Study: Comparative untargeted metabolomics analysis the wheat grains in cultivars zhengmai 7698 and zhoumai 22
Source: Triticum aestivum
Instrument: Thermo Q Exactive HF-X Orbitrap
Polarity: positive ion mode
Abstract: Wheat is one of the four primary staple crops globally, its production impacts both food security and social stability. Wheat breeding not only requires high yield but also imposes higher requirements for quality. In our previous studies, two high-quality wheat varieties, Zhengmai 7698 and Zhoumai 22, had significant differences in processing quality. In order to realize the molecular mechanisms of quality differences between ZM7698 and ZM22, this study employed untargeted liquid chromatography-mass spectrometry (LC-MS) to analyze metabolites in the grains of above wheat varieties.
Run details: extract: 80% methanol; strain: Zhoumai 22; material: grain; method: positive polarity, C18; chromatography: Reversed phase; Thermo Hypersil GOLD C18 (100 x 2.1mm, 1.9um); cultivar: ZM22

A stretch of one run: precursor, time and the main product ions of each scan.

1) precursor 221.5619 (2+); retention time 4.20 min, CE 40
55.9350 3
58.0659 100
74.0608 4
104.1074 13
105.9347 3
130.0652 7
132.0446 4
148.0758 6
157.0762 5
158.0604 12
160.0757 7
161.9611 3
175.0870 18
175.9769 4
193.1592 3
202.8961 3
203.0820 3
217.4588 6

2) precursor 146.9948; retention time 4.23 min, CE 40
55.5325 64
57.2408 67
62.3661 73
72.5052 74
72.9374 100
84.9364 73
85.1772 76
94.5846 69
134.8107 65
140.7248 64
142.4124 63

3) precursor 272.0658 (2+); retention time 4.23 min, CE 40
55.9350 18
57.0706 18
182.0338 38
183.9127 27
191.0396 50
200.0458 21
202.9117 28
203.8837 25
213.9225 48
214.6559 34
214.6815 100
216.8918 45
231.9327 16
253.9545 27
258.9018 27
259.8713 16
272.0648 60
300.9694 39

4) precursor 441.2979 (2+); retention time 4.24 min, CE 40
62.2033 8
62.2529 8
62.3870 9
95.4878 9
97.8574 7
100.0904 9
158.8342 8
215.6372 94
300.9746 16
315.8104 8
441.2983 100

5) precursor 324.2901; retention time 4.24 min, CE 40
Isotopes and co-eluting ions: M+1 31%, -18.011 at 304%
65.9654 36
117.8520 44
219.8691 100
260.8602 49
300.9500 49
309.9010 81
324.2881 96

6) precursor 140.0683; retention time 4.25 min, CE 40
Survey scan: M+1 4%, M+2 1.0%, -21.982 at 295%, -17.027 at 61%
50.3712 37
50.5248 39
53.8557 40
62.3515 60
81.7862 40
88.8256 35
125.0235 100
130.9820 60

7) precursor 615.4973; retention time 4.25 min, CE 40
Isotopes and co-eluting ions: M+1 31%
157.8819 12
189.1686 13
217.8589 91
275.0183 12
300.9468 15
300.9776 13
567.2059 14
615.4957 100

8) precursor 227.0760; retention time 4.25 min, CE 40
55.9352 35
90.9769 6
130.9820 12
144.9976 20
167.0702 10
168.9254 10
169.9330 7
183.9123 100
185.0289 12
185.9280 6
186.9363 6
187.0451 7
196.9205 7
201.9228 50
203.9386 11
209.9287 7
213.9219 12
219.9330 15

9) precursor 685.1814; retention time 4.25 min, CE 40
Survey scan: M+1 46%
118.8452 62
249.0331 66
300.9395 71
300.9844 100
491.0766 78
603.0784 64
630.1573 69
685.1805 81

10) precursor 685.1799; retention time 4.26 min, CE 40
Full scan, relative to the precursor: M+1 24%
51.0386 12
64.9615 13
217.0387 100
300.9536 27
300.9851 16
468.8349 15
685.1808 20

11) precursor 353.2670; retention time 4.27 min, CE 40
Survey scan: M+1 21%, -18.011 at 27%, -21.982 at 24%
77.8799 31
116.0246 32
272.0660 43
300.9475 52
300.9809 68
304.8055 34
353.2686 100

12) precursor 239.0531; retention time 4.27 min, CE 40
55.9352 38
57.0706 58
58.0655 32
67.0548 51
80.1107 37
81.0704 49
84.9094 33
84.9602 56
95.0861 85
120.8571 32
133.0654 44
181.9173 78
185.9694 44
210.8842 78
215.2587 86
220.9060 46
224.9277 72
239.0523 100

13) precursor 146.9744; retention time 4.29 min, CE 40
50.8878 52
58.4659 54
62.3798 82
90.9478 100
92.1113 54

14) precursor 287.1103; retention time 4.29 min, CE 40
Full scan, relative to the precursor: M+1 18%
55.9353 7
76.9282 6
81.0338 10
84.9607 7
105.8841 9
118.8352 7
121.0293 7
215.8775 69
246.9016 8
261.8894 9
263.9063 7
268.8715 7
271.9977 8
287.1088 100

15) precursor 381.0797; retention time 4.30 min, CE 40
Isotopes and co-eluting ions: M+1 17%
70.0895 16
218.1807 41
218.2070 84
300.9726 27
317.1216 35
381.0768 100

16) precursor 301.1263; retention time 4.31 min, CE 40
55.9350 20
60.0150 13
153.8857 13
216.9880 33
217.0134 100
273.0272 33
286.0475 36

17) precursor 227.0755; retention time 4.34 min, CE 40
55.9352 34
90.9769 8
130.9819 11
144.9976 14
167.0704 11
168.9247 8
169.9336 6
183.9124 100
185.0295 14
185.9285 5
187.0437 8
196.9195 8
201.9228 55
203.9383 11
209.9287 7
213.9224 11
214.2548 25
219.9336 15

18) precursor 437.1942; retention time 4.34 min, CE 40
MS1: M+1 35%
51.9194 11
100.9428 12
216.2510 100
239.1375 12
300.9342 11
300.9736 32
370.7886 13
437.1884 40

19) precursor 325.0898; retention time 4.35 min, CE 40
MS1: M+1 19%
103.0491 5
218.9891 16
219.0150 17
250.7423 6
300.9708 12
325.0915 100

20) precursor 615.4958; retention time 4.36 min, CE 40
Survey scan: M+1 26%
62.3575 23
75.7423 18
80.4290 14
105.3994 16
156.4560 13
209.3904 14
218.9571 93
300.9653 30
615.4941 100

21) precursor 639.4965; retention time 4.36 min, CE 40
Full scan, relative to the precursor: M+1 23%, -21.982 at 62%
152.1272 21
300.9778 43
451.3724 19
639.4948 100

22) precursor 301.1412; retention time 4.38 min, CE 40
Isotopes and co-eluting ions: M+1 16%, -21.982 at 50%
55.9353 55
63.9757 42
84.9603 55
139.0389 76
258.0234 47
258.0523 98
273.0289 76
286.0465 100

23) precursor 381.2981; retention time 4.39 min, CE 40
180.9285 19
250.8889 17
300.9652 42
337.6532 18
381.2988 100

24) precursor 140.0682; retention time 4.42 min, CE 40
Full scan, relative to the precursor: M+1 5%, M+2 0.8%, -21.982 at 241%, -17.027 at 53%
62.3676 79
64.1974 70
65.4922 67
76.4706 69
80.9457 54
87.8694 65
114.2110 61
125.0236 100

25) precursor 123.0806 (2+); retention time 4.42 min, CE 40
59.8377 8
60.7602 9
60.9390 12
62.3255 8
62.3918 15
62.3950 8
86.6440 8
90.9037 12
94.9437 12
113.0189 16
143.0495 9
215.2844 11
215.3093 100

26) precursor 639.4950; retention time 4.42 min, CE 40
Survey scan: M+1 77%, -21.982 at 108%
124.1524 20
143.8174 22
300.9579 51
306.0037 21
489.6521 23
591.1849 22
639.4954 100

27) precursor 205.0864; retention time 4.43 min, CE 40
58.0658 100
108.0809 3
146.0602 3
177.9563 3
190.9963 5
191.9722 3

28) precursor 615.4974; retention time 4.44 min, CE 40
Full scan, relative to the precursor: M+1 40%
188.1561 14
217.1907 25
217.2159 100
300.9471 22
300.9809 27
330.7853 13
411.0626 12
459.2605 13
541.1184 12
615.4959 98

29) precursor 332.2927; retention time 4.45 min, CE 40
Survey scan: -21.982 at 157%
58.0446 31
64.9615 37
129.8519 34
300.9748 54
313.8469 49
332.2907 100

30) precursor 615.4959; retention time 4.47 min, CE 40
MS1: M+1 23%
81.0703 13
187.9197 13
300.9809 27
339.2571 15
527.0315 17
615.4935 100

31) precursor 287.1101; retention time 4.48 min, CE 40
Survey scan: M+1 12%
55.9352 7
81.0342 8
84.9604 6
85.8879 4
208.8826 6
213.9238 4
215.0612 4
219.9937 20
261.8886 5
263.9053 7
268.8736 4
287.1095 100

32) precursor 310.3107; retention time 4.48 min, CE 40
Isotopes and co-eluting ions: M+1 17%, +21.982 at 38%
50.0756 19
51.9408 20
55.9352 18
69.0704 33
107.0867 19
121.0285 22
150.0549 58
208.8838 58
219.8694 83
226.8937 22
295.8893 21
300.9553 35
310.3108 100

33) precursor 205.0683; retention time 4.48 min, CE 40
58.0659 100
108.0813 3
145.9664 2
146.0603 3
159.0806 2
177.9565 4
190.9969 5
191.9724 3
205.0660 2

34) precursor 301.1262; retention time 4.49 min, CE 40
55.9646 2
84.9602 3
124.0395 4
141.0047 2
252.1403 2
258.0530 5
273.0270 7
286.0460 5
291.0403 4
301.1299 100

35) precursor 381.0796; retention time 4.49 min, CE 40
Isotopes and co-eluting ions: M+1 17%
217.0076 100
300.9395 14
300.9764 26
381.0779 80

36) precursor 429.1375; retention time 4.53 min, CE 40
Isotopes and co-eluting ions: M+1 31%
136.0615 25
143.1584 7
152.0558 10
216.0281 18
216.0544 51
300.9486 14
429.1371 100

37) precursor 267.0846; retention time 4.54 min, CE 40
122.0616 4
122.0713 4
136.0618 26
150.0550 100
151.0591 4
152.0568 83
153.0410 5
177.0544 12
180.8882 14
197.8908 12
208.8829 15
215.9012 4
217.2594 18
226.8943 16
236.8781 11
253.8801 15
254.8887 8
267.0862 20

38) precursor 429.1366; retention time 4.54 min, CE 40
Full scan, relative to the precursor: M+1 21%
136.0620 22
152.0567 14
217.7693 35
249.8119 5
300.9470 6
300.9799 8
365.2590 7
429.1365 100

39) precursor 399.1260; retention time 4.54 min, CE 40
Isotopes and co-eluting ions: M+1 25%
53.2195 6
56.4351 7
136.0621 40
145.5323 7
214.5049 7
214.6195 35
214.6557 13
221.5776 18
221.5989 13
300.9662 14
399.1270 100

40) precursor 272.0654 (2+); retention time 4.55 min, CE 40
57.0343 17
84.9603 25
170.9965 16
182.0339 24
188.8966 25
191.0390 34
202.9118 54
203.8821 47
205.8989 21
213.9230 19
216.0788 100
216.8906 50
230.9066 31
257.8766 20
258.9028 48
259.8732 26
272.0653 76
300.9723 25

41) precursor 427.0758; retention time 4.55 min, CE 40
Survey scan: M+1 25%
98.9757 19
136.0617 15
170.9967 7
182.9972 9
195.1687 6
201.0060 11
214.2605 100
219.0175 8
243.0195 12
261.0281 24
269.0405 6
300.9655 26

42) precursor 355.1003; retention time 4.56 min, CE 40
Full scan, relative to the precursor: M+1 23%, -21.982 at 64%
91.0578 10
102.1421 9
117.9882 9
176.0711 14
196.9542 15
211.9767 24
215.1275 18
215.1606 42
215.2035 13
355.1012 100

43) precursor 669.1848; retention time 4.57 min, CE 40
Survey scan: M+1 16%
165.9525 36
198.9667 33
205.7665 37
300.9610 67
329.6941 32
669.1876 100

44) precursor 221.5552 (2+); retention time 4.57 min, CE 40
58.0659 100
74.0605 4
104.1073 11
105.9347 4
130.0652 20
132.0443 15
148.0757 7
157.0762 16
158.0602 36
160.0762 6
161.9606 5
175.0868 58
175.9771 5
176.0900 5
192.9117 3
203.0824 11
204.0658 4
214.2759 13

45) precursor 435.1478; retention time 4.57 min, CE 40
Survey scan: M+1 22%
191.0713 16
202.1102 5
300.9490 9
300.9839 5
349.6685 5
423.1299 4
435.1473 100

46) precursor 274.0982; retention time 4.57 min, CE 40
55.9350 14
70.0656 9
72.0811 14
84.9602 14
111.0266 7
121.0289 8
159.0273 15
167.9411 7
183.9120 12
208.9061 7
213.9234 12
218.8877 9
220.9046 8
260.8998 13
274.0966 100

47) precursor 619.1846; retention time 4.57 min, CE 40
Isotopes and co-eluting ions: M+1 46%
245.8845 29
300.9382 26
300.9758 43
619.1818 100

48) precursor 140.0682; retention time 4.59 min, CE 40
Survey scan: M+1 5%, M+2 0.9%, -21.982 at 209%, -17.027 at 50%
88.0583 83
90.8809 78
130.9823 100

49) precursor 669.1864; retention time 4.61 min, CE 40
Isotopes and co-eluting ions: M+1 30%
90.1256 14
209.9084 15
282.8325 14
295.0860 17
300.9521 19
305.0845 22
479.1327 22
669.1854 100

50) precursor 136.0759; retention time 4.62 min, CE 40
55.9351 79
60.9387 62
71.9296 40
72.9378 56
90.9482 100
106.1046 25
106.9437 52
108.9594 49

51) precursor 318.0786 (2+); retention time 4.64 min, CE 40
62.4562 10
85.0289 12
86.0968 15
98.9761 14
157.0471 33
158.9967 9
182.0344 13
203.0527 13
212.0439 8
218.8710 7
219.0175 12
237.0285 7
237.0527 19
242.0549 17
273.0948 22
300.9411 13
300.9822 23
318.0781 100

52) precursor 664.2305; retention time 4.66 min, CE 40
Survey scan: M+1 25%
216.8385 100
216.8652 77
300.9608 44
540.8989 21

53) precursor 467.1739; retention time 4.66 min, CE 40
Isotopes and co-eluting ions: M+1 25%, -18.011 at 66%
213.9243 5
213.9614 5
213.9983 25
214.0367 8
280.8155 5
300.9369 6
300.9819 4
336.8028 13
354.8123 6
364.8002 6
422.8027 16
467.1754 100

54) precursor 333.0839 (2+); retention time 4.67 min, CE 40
97.0289 10
98.9757 9
139.0841 10
158.9974 11
164.0231 11
170.9969 9
171.0636 16
182.0344 14
219.0190 13
234.9913 10
236.0444 32
236.5479 11
242.0556 26
252.0578 22
254.0551 8
263.0597 10
300.9615 25
333.0816 100

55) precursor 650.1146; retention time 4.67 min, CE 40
119.0540 14
158.9736 17
218.0515 100
234.9913 27
277.0005 28
288.9995 14
300.9648 42
326.0091 32
347.0945 27
348.0992 20
378.0240 51
409.1426 19
510.1537 18

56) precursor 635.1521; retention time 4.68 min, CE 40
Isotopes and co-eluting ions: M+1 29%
176.8625 8
215.9671 95
251.0081 8
300.9711 27
635.1584 100

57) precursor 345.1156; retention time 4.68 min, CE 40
56.9657 5
70.0660 6
166.0506 18
184.0611 19
205.0057 5
229.1556 9
235.8005 6
281.9836 7
300.9449 5
301.0871 7
317.0179 9
327.0519 8
345.1156 100

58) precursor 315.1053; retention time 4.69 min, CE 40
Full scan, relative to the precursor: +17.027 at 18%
55.9351 3
56.9656 4
70.0658 6
72.8785 3
72.9375 3
142.8806 3
152.0721 4
159.1510 3
169.8385 3
273.0308 3
291.0378 4
300.0662 3
300.9398 8
300.9818 13
315.1075 100

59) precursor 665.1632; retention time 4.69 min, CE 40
143.0983 13
151.0203 15
279.0364 14
300.9814 22
634.3900 12
665.1694 100

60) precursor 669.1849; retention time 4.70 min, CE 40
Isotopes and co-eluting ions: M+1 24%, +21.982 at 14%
66.9905 15
217.2232 66
217.2496 56
300.9449 19
300.9797 31
305.0844 21
330.8553 15
351.1458 15
669.1904 100
